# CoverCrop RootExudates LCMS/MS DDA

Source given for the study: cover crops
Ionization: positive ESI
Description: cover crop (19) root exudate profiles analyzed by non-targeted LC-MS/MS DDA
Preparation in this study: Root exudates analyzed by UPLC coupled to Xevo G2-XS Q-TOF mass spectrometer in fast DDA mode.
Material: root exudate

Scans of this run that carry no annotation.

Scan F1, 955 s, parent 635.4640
123.949[19], 255.941[11]
361.118[13], 381.055[12]
466.964[11], 576.591[12]
579.432[13], 596.425[12]
635.464[100]

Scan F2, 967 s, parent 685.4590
233.174[14], 243.937[13]
263.097[27], 297.102[15]
373.225[16], 409.771[20]
449.181[15], 467.314[21]
488.936[13], 496.831[22]
503.197[17], 561.165[14]
593.428[31], 612.409[24]
633.424[15], 670.937[14]
685.453[100]

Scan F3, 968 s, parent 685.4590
247.821[39], 265.159[25]
313.205[28], 409.264[46]
432.121[25], 437.282[49]
446.286[27], 685.452[100]

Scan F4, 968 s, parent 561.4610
241.079[96], 480.412[92]
503.328[100], 540.175[79]

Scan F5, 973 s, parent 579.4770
187.110[82], 219.131[71]
221.072[64], 267.079[64]
295.323[100], 301.073[80]
301.087[71], 350.005[71]
507.293[71], 570.804[64]

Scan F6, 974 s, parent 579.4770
147.068[19], 163.030[21]
310.314[19], 327.353[100]
479.265[21], 498.930[21]
577.598[29]

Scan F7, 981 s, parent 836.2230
221.077[29], 245.224[39]
249.910[39], 281.058[82]
283.047[29], 355.078[100]
356.073[29], 356.084[29]
357.070[41], 359.064[30]
369.112[32], 370.125[98]
372.091[38], 429.111[30]
432.090[30], 434.079[91]
505.082[30], 505.106[44]
507.101[38], 577.126[42]
617.481[42], 623.670[32]
679.189[30], 713.928[32]
733.094[30], 809.232[44]
822.934[36], 836.232[64]

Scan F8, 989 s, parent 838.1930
216.111[26], 271.034[93]
300.102[29], 356.075[100]
367.067[34], 430.898[26]
430.913[28], 440.866[96]
498.904[49], 566.872[81]
749.478[49], 766.474[29]
820.031[47], 827.164[60]

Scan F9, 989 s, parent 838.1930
357.067[4], 361.079[8]
362.933[8], 430.911[9]
447.913[5], 532.887[4]
566.911[4], 617.382[4]
634.450[5], 722.242[4]
792.084[4], 823.931[5]
838.196[100]

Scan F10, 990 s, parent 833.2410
200.951[12], 207.033[6]
208.033[7], 209.014[7]
222.086[7], 268.001[8]
281.053[13], 282.052[11]
283.061[7], 341.016[7]
342.024[11], 355.070[100]
356.073[24], 357.072[25]
390.264[13], 409.037[6]
415.026[6], 416.047[11]
430.088[14], 461.955[6]
489.055[6], 503.129[10]
504.097[10], 504.111[14]
505.112[6], 579.128[6]
666.790[7], 810.918[6]

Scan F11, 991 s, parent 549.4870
158.966[47], 158.973[100]
184.984[46], 226.949[42]
226.961[44], 259.126[52]
287.132[38], 288.012[40]
328.016[42], 498.837[42]

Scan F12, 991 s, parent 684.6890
191.071[55], 207.037[88]
226.954[82], 243.018[32]
266.979[36], 362.943[48]
405.230[100], 421.904[38]
609.290[43], 617.504[64]
648.419[39], 662.770[34]
681.400[32]
